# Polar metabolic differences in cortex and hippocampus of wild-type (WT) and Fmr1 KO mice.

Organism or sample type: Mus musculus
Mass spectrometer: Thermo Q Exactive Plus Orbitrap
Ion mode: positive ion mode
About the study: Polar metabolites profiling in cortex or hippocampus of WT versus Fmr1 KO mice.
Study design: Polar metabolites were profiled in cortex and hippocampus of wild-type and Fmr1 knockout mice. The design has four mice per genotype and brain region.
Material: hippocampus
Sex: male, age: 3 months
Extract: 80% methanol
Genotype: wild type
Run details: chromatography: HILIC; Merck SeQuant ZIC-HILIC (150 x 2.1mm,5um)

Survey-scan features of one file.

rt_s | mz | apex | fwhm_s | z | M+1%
681 | 606.084 | 2.1e5 | 19 | - | -
681 | 936.330 | 1.6e5 | 13 | - | -
681 | 931.165 | 1.6e5 | 13 | - | -
681 | 486.064 | 1.4e5 | 13 | - | -
681 | 985.052 | 1.2e5 | 12 | - | -
681 | 640.045 | 1.0e5 | 20 | - | -
681 | 989.584 | 9.2e4 | 17 | - | -
681 | 934.444 | 8.9e4 | 25 | - | -
681 | 124.041 | 8.6e4 | 66 | - | -
683 | 215.154 | 5.7e5 | 7 | - | -
683 | 989.055 | 4.0e5 | 35 | 1 | 40
683 | 987.701 | 2.7e5 | 16 | - | -
683 | 883.786 | 1.9e5 | 23 | - | -
683 | 984.994 | 1.7e5 | 20 | - | -
683 | 930.498 | 1.3e5 | 7 | 2 | 71
683 | 991.232 | 1.3e5 | 19 | - | -
683 | 986.112 | 1.2e5 | 23 | - | -
683 | 885.733 | 1.2e5 | 16 | - | -
683 | 250.051 | 1.2e5 | 16 | - | -
683 | 527.034 | 9.2e4 | 18 | - | -
683 | 117.102 | 6.0e4 | 13 | - | -
683 | 152.071 | 5.4e4 | 12 | - | -
684 | 840.599 | 3.6e5 | 25 | - | -
684 | 987.525 | 2.8e5 | 23 | - | -
684 | 987.939 | 2.8e5 | 7 | - | -
684 | 989.760 | 2.1e5 | 7 | - | -
684 | 883.734 | 2.1e5 | 12 | - | -
684 | 330.073 | 1.6e5 | 92 | - | -
684 | 936.108 | 1.4e5 | 13 | - | -
684 | 800.428 | 1.2e5 | 15 | - | -
684 | 990.701 | 1.2e5 | 12 | - | -
684 | 930.385 | 1.1e5 | 23 | - | -
684 | 142.948 | 9.2e4 | 18 | - | -
684 | 269.211 | 9.1e4 | 76 | - | -
684 | 986.169 | 9.0e4 | 6 | - | -
684 | 886.944 | 7.8e4 | 7 | - | -
684 | 369.249 | 7.7e4 | 10 | - | -
686 | 218.150 | 2.2e5 | 20 | - | -
686 | 191.139 | 1.7e5 | 15 | - | -
686 | 931.275 | 1.5e5 | 13 | - | -
687 | 90.055 | 3.7e5 | 9 | - | -
690 | 765.169 | 4.9e5 | 16 | - | -
690 | 765.205 | 3.9e5 | 13 | - | -
690 | 739.666 | 2.6e5 | 19 | - | -
692 | 792.640 | 5.3e5 | 16 | - | -
692 | 672.758 | 5.3e5 | 10 | - | -
692 | 715.966 | 4.7e5 | 22 | - | -
692 | 821.885 | 4.3e5 | 7 | - | -
692 | 716.128 | 3.1e5 | 19 | - | -
692 | 887.476 | 2.7e5 | 9 | - | -
692 | 887.553 | 2.4e5 | 17 | - | -
692 | 115.087 | 2.2e5 | 25 | - | -
692 | 764.893 | 1.5e5 | 10 | - | -
692 | 887.717 | 1.3e5 | 15 | - | -
693 | 716.097 | 5.6e5 | 13 | - | -
693 | 792.568 | 5.4e5 | 13 | - | -
693 | 792.534 | 4.6e5 | 10 | - | -
693 | 821.923 | 4.3e5 | 12 | - | -
693 | 634.285 | 3.8e5 | 6 | - | -
693 | 822.034 | 3.3e5 | 20 | - | -
693 | 853.381 | 3.2e5 | 13 | - | -
693 | 887.516 | 3.2e5 | 7 | - | -
693 | 652.795 | 3.0e5 | 9 | - | -
693 | 653.058 | 2.9e5 | 17 | - | -
693 | 924.538 | 2.7e5 | 12 | - | -
693 | 739.233 | 1.8e5 | 16 | - | -
693 | 791.958 | 1.8e5 | 12 | 2 | 153
693 | 764.824 | 1.6e5 | 22 | - | -
693 | 693.153 | 1.4e5 | 16 | - | -
694 | 693.718 | 5.5e5 | 15 | - | -
694 | 792.677 | 5.3e5 | 16 | - | -
694 | 693.592 | 4.7e5 | 12 | - | -
694 | 693.812 | 4.6e5 | 12 | - | -
694 | 715.870 | 4.2e5 | 13 | - | -
694 | 652.941 | 4.2e5 | 16 | - | -
694 | 792.604 | 4.2e5 | 19 | - | -
694 | 853.536 | 3.8e5 | 19 | - | -
694 | 739.731 | 3.8e5 | 12 | - | -
694 | 887.676 | 3.3e5 | 7 | - | -
694 | 924.453 | 3.1e5 | 13 | - | -
694 | 739.197 | 2.9e5 | 16 | - | -
694 | 742.530 | 2.8e5 | 7 | - | -
694 | 737.797 | 2.7e5 | 15 | - | -
694 | 853.342 | 2.5e5 | 9 | - | -
694 | 853.729 | 2.3e5 | 12 | - | -
694 | 924.622 | 2.1e5 | 10 | - | -
694 | 672.907 | 1.7e5 | 22 | - | -
694 | 715.420 | 1.4e5 | 12 | - | -
694 | 792.893 | 1.3e5 | 17 | - | -
696 | 742.564 | 5.7e5 | 4 | - | -
696 | 739.932 | 5.2e5 | 15 | - | -
696 | 765.482 | 4.9e5 | 10 | - | -
696 | 693.844 | 4.8e5 | 15 | - | -
696 | 672.574 | 4.7e5 | 12 | - | -
696 | 652.999 | 4.4e5 | 10 | - | -
696 | 821.850 | 4.2e5 | 12 | - | -
696 | 792.498 | 4.2e5 | 16 | - | -
696 | 672.605 | 3.5e5 | 16 | - | -
696 | 693.530 | 3.5e5 | 13 | - | -
696 | 693.874 | 3.2e5 | 17 | - | -
